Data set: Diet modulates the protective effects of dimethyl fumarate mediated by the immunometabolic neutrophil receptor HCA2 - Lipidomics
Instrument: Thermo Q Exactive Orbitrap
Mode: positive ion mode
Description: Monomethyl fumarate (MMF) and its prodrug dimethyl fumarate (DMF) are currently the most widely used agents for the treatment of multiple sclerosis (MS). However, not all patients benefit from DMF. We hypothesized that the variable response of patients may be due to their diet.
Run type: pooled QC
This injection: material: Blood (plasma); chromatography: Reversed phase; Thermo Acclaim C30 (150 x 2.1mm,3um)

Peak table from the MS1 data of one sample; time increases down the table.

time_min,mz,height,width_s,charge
7.46,1219.5323,1.8e5,9,-
7.46,915.0965,1.6e5,21,-
7.50,820.5060,4.8e6,15,1
7.50,727.5736,2.0e6,18,1
7.50,798.5623,1.8e6,16,1
7.50,900.5573,1.1e6,13,1
7.50,768.4942,1.0e6,15,1
7.50,888.4903,8.0e5,13,1
7.50,905.5156,7.3e5,10,1
7.50,1483.0494,6.4e5,10,-
7.50,1460.0660,6.2e5,10,1
7.50,749.5543,6.1e5,21,1
7.50,810.4766,6.1e5,12,1
7.50,699.5388,5.0e5,12,-
7.50,956.4799,4.7e5,13,1
7.50,693.4452,4.7e5,13,-
7.50,848.5741,4.0e5,15,1
7.50,1024.4668,3.9e5,10,-
7.50,573.4868,3.5e5,12,1
7.50,789.5848,2.4e5,14,-
7.50,996.4728,1.9e5,10,-
7.50,893.0828,1.8e5,17,-
7.50,828.6056,1.8e5,17,-
7.50,878.4623,1.8e5,10,-
7.54,623.5020,2.6e6,13,1
7.54,1474.8376,9.7e5,17,1
7.54,1024.7058,7.3e5,18,2
7.54,1496.8203,6.1e5,10,1
7.54,927.4953,4.7e5,10,-
7.54,820.5438,4.1e5,13,1
7.54,884.5359,3.8e5,12,1
7.54,445.3660,2.9e5,24,-
7.58,826.5337,4.0e6,14,-
7.58,837.4939,7.5e5,16,1
7.58,894.5219,6.1e5,14,-
7.58,689.4812,3.6e5,18,3
7.58,834.5225,3.4e5,28,-
7.62,792.5516,9.6e6,14,1
7.62,721.5840,3.5e6,14,1
7.62,880.5812,2.4e6,14,1
